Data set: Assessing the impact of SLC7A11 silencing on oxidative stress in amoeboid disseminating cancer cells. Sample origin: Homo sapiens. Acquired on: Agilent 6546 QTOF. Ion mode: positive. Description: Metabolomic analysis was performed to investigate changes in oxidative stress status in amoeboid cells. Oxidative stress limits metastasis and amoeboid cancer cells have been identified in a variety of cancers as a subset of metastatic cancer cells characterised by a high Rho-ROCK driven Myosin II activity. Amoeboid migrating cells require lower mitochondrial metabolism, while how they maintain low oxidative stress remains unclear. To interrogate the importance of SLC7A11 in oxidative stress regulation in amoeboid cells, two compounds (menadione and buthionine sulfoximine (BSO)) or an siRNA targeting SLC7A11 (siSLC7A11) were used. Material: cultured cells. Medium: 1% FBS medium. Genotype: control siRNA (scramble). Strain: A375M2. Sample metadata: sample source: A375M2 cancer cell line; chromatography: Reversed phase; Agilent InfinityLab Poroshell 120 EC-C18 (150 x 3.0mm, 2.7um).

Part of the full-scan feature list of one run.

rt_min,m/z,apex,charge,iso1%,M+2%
10.38,673.337,9.9e3,-,-,-
10.38,1131.569,9.5e3,-,-,-
10.38,136.930,8.1e3,-,-,-
10.38,1131.668,7.8e3,-,-,-
10.38,910.008,7.0e3,-,-,-
10.38,627.316,6.5e3,-,-,-
10.38,857.571,6.1e3,-,-,-
10.38,396.885,5.6e3,-,-,-
10.39,269.112,1.2e4,-,-,-
10.39,943.142,9.2e3,-,-,-
10.39,158.081,8.0e3,-,-,-
10.39,1028.790,7.8e3,-,-,-
10.39,242.032,7.4e3,-,-,-
10.39,130.086,7.3e3,-,-,-
10.39,1028.697,6.8e3,-,-,-
10.39,1131.364,6.1e3,2,92,-
10.39,854.085,6.0e3,-,-,-
10.39,1257.293,5.5e3,-,-,-
10.39,920.013,5.2e3,-,-,-
10.39,854.373,5.1e3,-,-,-
10.41,1065.529,1.4e4,-,-,-
10.41,1141.711,1.2e4,-,-,-
10.41,453.341,1.1e4,-,-,-
10.41,999.248,9.3e3,-,-,-
10.41,943.224,8.5e3,-,-,-
10.41,1141.427,8.3e3,2,74,-
10.41,999.059,7.6e3,-,-,-
10.41,943.058,7.5e3,-,-,-
10.41,1065.397,7.2e3,3,146,-
10.41,854.301,6.9e3,-,-,-
10.41,1067.130,6.8e3,-,-,-
10.41,1257.074,6.5e3,-,-,-
10.41,741.384,6.1e3,-,-,-
10.41,854.156,6.1e3,-,-,-
10.41,942.979,6.1e3,3,129,-
10.41,845.295,5.8e3,-,-,-
10.41,919.938,5.6e3,-,-,-
10.43,126.936,1.4e4,-,-,-
10.43,1065.664,1.3e4,-,-,-
10.43,1065.461,1.0e4,-,-,-
10.43,998.935,8.8e3,-,-,-
10.43,998.998,8.0e3,-,-,-
10.43,845.229,6.4e3,-,-,-
10.43,1067.335,6.3e3,-,-,-
10.43,1077.328,6.3e3,-,-,-
10.43,1077.196,6.1e3,-,-,-
10.43,870.748,5.4e3,-,-,-
10.43,1154.063,5.2e3,-,-,-
10.44,1141.569,1.1e4,-,-,-
10.44,999.125,1.0e4,-,-,-
10.44,1141.855,1.0e4,-,-,-
10.44,1141.780,8.1e3,-,-,-
10.44,1065.861,7.5e3,-,-,-
10.44,1229.460,7.4e3,-,-,-
10.44,1141.724,7.2e3,-,-,-
10.44,1154.281,7.2e3,-,-,-
10.44,1154.132,6.3e3,-,-,-
10.44,1077.053,6.2e3,3,109,-
10.44,1077.261,6.2e3,-,-,-
10.44,1154.353,6.0e3,-,-,-
10.44,998.872,5.2e3,3,141,-
10.46,1141.645,1.2e4,-,-,-
10.46,1065.607,1.2e4,-,-,-
10.46,1065.468,1.1e4,-,-,-
10.46,1007.007,7.7e3,-,-,-
10.46,1085.736,7.7e3,-,-,-
10.46,998.876,6.9e3,2,63,-
10.46,1007.061,6.5e3,-,-,-
10.46,1085.470,6.3e3,-,-,-
10.46,919.778,5.8e3,-,-,-
10.46,1229.385,5.6e3,-,-,-
10.46,1085.803,5.4e3,-,-,-
10.46,1000.677,5.4e3,-,-,-
10.46,176.979,5.3e3,-,-,-
10.46,648.753,5.3e3,-,-,-
10.46,1238.841,5.2e3,-,-,-
10.46,1173.980,5.2e3,-,-,-
10.48,1150.718,1.2e4,-,-,-
10.48,1150.646,1.1e4,-,-,-
10.48,1150.500,1.1e4,-,-,-
10.48,1065.797,1.0e4,-,-,-
10.48,1006.938,8.8e3,-,-,-
10.48,1163.139,8.8e3,-,-,-
10.48,1085.664,8.2e3,-,-,-
10.48,1006.693,7.5e3,2,84,-
10.48,1085.866,7.4e3,-,-,-
10.48,1006.815,7.1e3,-,-,-
10.48,1073.733,7.0e3,3,183,-
10.48,1238.914,5.5e3,-,-,-
10.48,1163.359,5.5e3,-,-,-
10.48,1238.997,5.1e3,-,-,-
10.49,1073.870,1.4e4,-,-,-
10.49,696.433,1.3e4,-,-,-
10.49,1073.806,1.3e4,-,-,-
10.49,999.186,7.9e3,-,-,-
10.49,1163.210,7.8e3,-,-,-
10.49,396.893,7.8e3,-,-,-
10.49,1163.069,7.1e3,-,-,-
10.49,1006.751,7.0e3,-,-,-
10.49,1075.466,6.8e3,-,-,-
10.49,525.285,6.8e3,-,-,-
10.49,1150.285,5.8e3,2,189,-
10.49,1239.080,5.7e3,-,-,-
10.49,1067.067,5.4e3,-,-,-
10.49,1075.334,5.2e3,-,-,-
10.49,947.771,5.2e3,-,-,-
10.51,1150.428,1.1e4,-,-,-
10.51,1006.875,1.1e4,-,-,-
10.51,1073.794,9.8e3,-,-,-
10.51,295.114,9.0e3,-,-,-
10.51,1150.356,7.6e3,2,98,-
10.51,1065.535,7.5e3,3,102,-
10.51,1007.000,7.2e3,-,-,-
10.51,978.557,7.1e3,-,-,-
10.51,1073.601,7.0e3,3,161,-
10.51,1073.671,6.7e3,3,168,-
10.51,1065.329,6.6e3,3,116,-
10.51,1065.419,6.2e3,-,-,-
10.51,976.640,6.1e3,-,-,-
10.51,978.637,6.1e3,-,-,-
10.51,1006.953,5.5e3,-,-,-
10.51,1085.790,5.5e3,-,-,-
10.51,1152.143,5.4e3,-,-,-
10.53,1150.571,1.1e4,-,-,-
10.53,1074.204,8.3e3,-,-,-
10.53,296.159,7.9e3,-,-,-
10.53,166.047,7.9e3,-,-,-
10.53,1085.597,7.7e3,-,-,-
10.53,1150.931,7.1e3,-,-,-
10.53,1163.290,6.7e3,-,-,-
10.53,976.804,6.1e3,-,-,-
10.53,1162.993,6.0e3,-,-,-
10.53,1085.532,5.6e3,-,-,-
10.53,1006.767,5.3e3,-,-,-
10.53,127.057,5.2e3,-,-,-
10.54,1074.138,9.3e3,-,-,-
10.54,1007.127,6.9e3,-,-,-
10.54,1006.889,5.9e3,-,-,-
10.54,121.050,5.8e3,-,-,-
10.56,1073.741,5.7e3,-,-,-
10.56,1074.015,5.7e3,-,-,-
10.59,740.460,8.3e3,-,-,-
10.59,569.312,5.2e3,-,-,-
10.63,764.785,5.1e3,-,-,-
10.64,116.088,6.8e3,-,-,-
10.66,102.942,7.7e3,-,-,-
10.66,589.308,6.0e3,-,-,-
10.68,269.111,6.0e3,-,-,-
10.71,789.441,2.2e4,1,38,-
10.71,784.485,6.0e3,-,-,-
10.71,103.955,5.6e3,-,-,-
10.71,999.007,5.5e3,-,-,-
10.73,100.963,5.6e3,-,-,-
10.73,176.979,5.1e3,-,-,-
10.74,873.755,5.8e3,-,-,-
10.74,873.577,5.3e3,-,-,-
10.76,348.115,1.8e4,-,-,-
10.76,822.248,8.8e3,-,-,-
10.76,896.957,6.5e3,-,-,-
10.76,873.519,6.5e3,-,-,-
10.76,931.745,5.7e3,-,-,-
10.76,822.309,5.5e3,-,-,-
10.76,374.917,5.2e3,-,-,-
10.78,230.047,1.6e4,-,-,-
10.78,291.093,1.1e4,-,-,-
10.78,822.372,8.8e3,-,-,-
10.78,896.859,6.4e3,-,-,-
10.78,873.769,6.2e3,-,-,-
10.78,815.510,5.7e3,-,-,-
10.78,776.739,5.3e3,-,-,-
10.79,355.062,2.5e4,1,25,-
10.79,833.467,1.3e4,-,-,-
10.79,251.101,1.2e4,-,-,-
10.79,301.112,1.0e4,-,-,-
10.79,395.105,8.8e3,-,-,-
10.79,127.058,7.8e3,-,-,-
10.79,822.430,7.3e3,-,-,-
10.79,127.086,6.8e3,-,-,-
10.79,873.702,6.3e3,-,-,-
10.79,471.058,5.8e3,-,-,-
10.79,931.878,5.7e3,-,-,-
10.79,113.070,5.5e3,-,-,-
10.79,897.158,5.3e3,-,-,-
10.79,334.113,5.2e3,-,-,-
10.79,897.059,5.2e3,-,-,-
10.81,374.118,8.4e3,-,-,-
10.81,374.914,6.5e3,-,-,-
10.81,873.588,6.1e3,-,-,-
10.83,998.226,5.7e3,-,-,-
10.83,931.813,5.4e3,-,-,-
10.84,265.103,9.3e3,-,-,-
10.88,450.241,1.6e4,-,-,-
10.88,260.184,1.3e4,-,-,-
10.91,860.519,6.8e3,-,-,-
10.93,1022.244,1.1e4,-,-,-
10.93,992.599,9.0e3,-,-,-
10.93,992.526,8.5e3,-,-,-
10.93,985.791,7.2e3,-,-,-
10.93,921.842,7.1e3,2,130,-
10.93,1075.155,7.0e3,-,-,-
10.94,968.374,1.5e4,-,-,-
10.94,1082.359,1.1e4,-,-,-
10.94,970.788,9.3e3,-,-,-
10.94,992.437,9.2e3,-,-,-
10.94,836.463,9.2e3,-,-,-
10.94,969.636,9.2e3,-,-,-
10.94,921.556,8.5e3,-,-,-
10.94,836.417,7.7e3,-,-,-
10.94,1083.770,7.6e3,-,-,-
10.94,921.625,7.6e3,-,-,-
10.94,884.632,6.1e3,-,-,-
10.96,968.481,1.5e4,1,68,-
10.96,1022.228,1.4e4,-,-,-
10.96,1022.175,1.3e4,-,-,-
10.96,968.319,1.3e4,-,-,-
10.96,1082.120,1.2e4,-,-,-
10.96,920.057,1.2e4,-,-,-
10.96,968.273,1.1e4,-,-,-
10.96,1082.301,1.1e4,-,-,-
10.96,920.206,1.0e4,-,-,-
10.96,876.196,9.2e3,-,-,-
10.96,919.908,9.0e3,-,-,-
10.96,876.295,8.3e3,-,-,-
10.96,1082.084,8.2e3,3,161,-
10.96,992.680,8.0e3,-,-,-
10.96,1023.333,7.8e3,-,-,-
10.96,919.853,7.5e3,-,-,-
10.96,1021.946,7.4e3,3,155,-
10.96,920.460,7.0e3,-,-,-
10.96,1023.682,6.2e3,-,-,-
10.98,701.489,2.2e4,-,-,-
10.98,209.091,1.8e4,-,-,-
10.98,920.156,1.2e4,-,-,-
10.98,1022.060,1.2e4,3,102,-
10.98,1022.116,1.2e4,-,-,-
10.98,969.584,1.1e4,-,-,-
10.98,1022.004,1.0e4,3,98,-
10.98,876.252,1.0e4,-,-,-
10.98,876.441,9.9e3,-,-,-
10.98,968.260,9.5e3,3,131,-
10.98,876.388,9.3e3,-,-,-
10.98,968.738,9.0e3,1,76,-
10.98,1023.618,9.0e3,-,-,-
10.98,1023.512,8.9e3,-,-,-
10.98,1023.451,8.7e3,-,-,-
10.98,968.212,8.3e3,-,-,-
10.98,1022.566,8.2e3,1,102,-
10.98,920.272,8.1e3,-,-,-
10.98,968.162,7.8e3,-,-,-
10.98,1082.589,7.8e3,-,-,-
10.98,921.264,7.7e3,2,91,-
10.98,929.900,7.5e3,-,-,-
10.98,1082.485,7.2e3,-,-,-
10.98,921.407,7.0e3,2,89,-
10.98,969.851,6.7e3,-,-,-
10.98,923.259,6.1e3,-,-,-
10.98,998.989,5.7e3,-,-,-
10.99,155.080,2.5e4,-,-,-
10.99,876.339,1.4e4,-,-,-
10.99,301.112,1.1e4,-,-,-
10.99,968.531,1.1e4,1,74,-
10.99,1082.241,1.1e4,-,-,-
10.99,968.637,1.0e4,1,85,-
10.99,1082.180,8.3e3,-,-,-
10.99,1023.717,8.2e3,-,-,-
10.99,977.637,8.2e3,-,-,-
10.99,836.510,7.6e3,-,-,-
10.99,1013.476,7.0e3,-,-,-
10.99,1029.285,6.9e3,-,-,-
10.99,921.450,6.9e3,-,-,-
10.99,977.528,6.8e3,-,-,-
10.99,836.557,6.6e3,-,-,-
10.99,836.602,6.1e3,-,-,-
10.99,977.686,5.7e3,-,-,-
11.01,968.429,1.2e4,1,76,-
11.01,919.955,1.2e4,-,-,-
11.01,1022.128,1.1e4,-,-,-
11.01,920.006,9.9e3,-,-,-
11.01,920.020,9.4e3,-,-,-
11.01,922.304,9.1e3,-,-,-
11.01,1015.053,7.7e3,-,-,-
11.01,968.689,7.2e3,-,-,-
11.01,1010.222,7.2e3,-,-,-
11.01,919.924,7.1e3,3,163,-
11.01,968.445,6.7e3,-,-,-
11.01,1149.880,6.1e3,-,-,-
11.03,1083.475,8.5e3,-,-,-
11.03,1031.838,7.3e3,-,-,-
11.03,1075.060,7.0e3,-,-,-
11.03,1023.661,6.8e3,-,-,-
11.05,348.115,8.8e3,-,-,-
11.06,277.114,1.5e4,-,-,-
11.06,195.112,1.5e4,-,-,-
11.06,975.064,1.0e4,-,-,-
11.06,975.159,7.8e3,-,-,-
11.06,1029.011,6.4e3,-,-,-
11.06,975.107,6.2e3,-,-,-
11.08,430.241,2.7e4,-,-,-
11.08,1028.948,5.7e3,-,-,-
11.10,1029.176,7.4e3,-,-,-
11.11,970.690,9.5e3,-,-,-
11.11,1024.560,9.3e3,-,-,-
11.11,972.234,7.2e3,-,-,-
11.11,1029.505,6.5e3,-,-,-
11.11,1029.130,6.2e3,-,-,-
11.13,1084.764,1.1e4,-,-,-
11.13,972.109,9.2e3,2,78,-
11.13,1014.669,9.2e3,-,-,-
11.13,970.526,8.9e3,-,-,-
11.13,1024.671,8.7e3,-,-,-
11.13,1015.221,8.3e3,-,-,-
11.13,970.741,8.3e3,-,-,-
11.13,974.997,8.1e3,-,-,-
11.13,1014.750,8.0e3,-,-,-
11.13,1024.722,7.5e3,-,-,-
11.13,1024.628,7.3e3,-,-,-
11.13,970.802,7.0e3,-,-,-
11.13,1024.838,6.9e3,-,-,-
11.13,1031.947,6.8e3,-,-,-
11.13,972.788,6.7e3,-,-,-
11.13,1024.739,6.7e3,-,-,-
11.13,1152.311,6.6e3,-,-,-
11.13,1035.507,6.3e3,-,-,-
11.13,1099.310,6.1e3,-,-,-
11.13,1078.528,6.0e3,-,-,-
11.13,1022.665,6.0e3,-,-,-
11.13,1087.418,5.4e3,-,-,-
11.15,922.001,1.3e4,-,-,-
11.15,942.481,1.0e4,-,-,-
11.15,1024.608,1.0e4,1,68,-
11.15,1024.511,9.7e3,-,-,-
11.15,922.208,9.6e3,1,63,-
11.15,1030.395,7.8e3,-,-,-
11.15,1031.501,7.6e3,-,-,-
11.15,922.161,7.5e3,-,-,-
11.15,878.385,7.4e3,-,-,-
11.15,1084.947,7.2e3,1,100,-
11.15,942.625,7.2e3,-,-,-
11.15,396.896,7.0e3,-,-,-
11.15,943.989,6.7e3,-,-,-
11.15,968.330,6.0e3,-,-,-
11.15,970.950,5.9e3,-,-,-
11.15,979.845,5.6e3,-,-,-
11.16,970.635,9.2e3,-,-,-
11.16,1099.398,8.7e3,-,-,-
11.16,942.554,8.7e3,-,-,-
11.16,1014.908,7.9e3,-,-,-
11.16,1084.652,7.8e3,-,-,-
11.16,1084.717,7.5e3,-,-,-
11.16,922.258,7.0e3,-,-,-
11.16,970.850,6.9e3,-,-,-
11.16,1025.954,6.8e3,-,-,-
11.16,1036.554,6.7e3,-,-,-
11.16,878.341,6.5e3,-,-,-
11.16,878.442,6.2e3,-,-,-
11.18,942.412,8.0e3,-,-,-
11.18,1031.451,7.7e3,-,-,-
11.18,970.481,7.5e3,-,-,-
11.18,1084.830,6.8e3,-,-,-
11.18,1034.514,6.3e3,-,-,-
11.18,1086.239,5.9e3,-,-,-
11.20,879.584,8.5e3,-,-,-
11.20,1024.399,8.4e3,-,-,-
11.20,970.585,8.1e3,-,-,-
11.20,971.740,7.8e3,1,90,-
11.20,1025.672,7.2e3,-,-,-
11.20,302.890,6.2e3,-,-,-
11.20,1084.777,5.9e3,-,-,-
11.20,942.698,5.9e3,-,-,-
11.20,1024.349,5.8e3,-,-,-
11.20,1031.398,5.1e3,3,139,-
11.21,1014.826,8.2e3,-,-,-
11.21,1035.714,5.9e3,-,-,-
11.23,304.152,9.7e3,-,-,-
11.23,970.764,6.0e3,-,-,-
11.23,1024.383,5.5e3,-,-,-
11.23,1038.660,5.1e3,-,-,-
11.25,288.178,1.3e4,-,-,-
11.25,196.915,9.8e3,-,-,-
11.25,977.529,5.7e3,-,-,-
11.25,134.099,5.1e3,-,-,-
11.26,922.008,9.2e3,-,-,-
11.26,1024.453,6.5e3,-,-,-
11.26,978.698,5.3e3,-,-,-
11.28,1034.163,7.0e3,-,-,-
11.30,120.080,7.7e3,-,-,-
11.30,1032.951,6.7e3,-,-,-
11.30,326.867,5.5e3,-,-,-
11.30,1092.299,5.1e3,-,-,-
11.31,394.851,6.1e3,-,-,-
11.31,1099.393,6.0e3,-,-,-
11.33,309.125,2.6e4,-,-,-
11.33,353.114,1.0e4,-,-,-
11.35,386.130,9.0e3,-,-,-
11.36,1025.824,6.5e3,-,-,-
11.38,360.199,1.6e4,-,-,-
11.38,1020.250,5.8e3,-,-,-
11.38,1064.526,5.7e3,-,-,-
11.38,1025.842,5.3e3,-,-,-
11.40,352.124,1.4e4,-,-,-
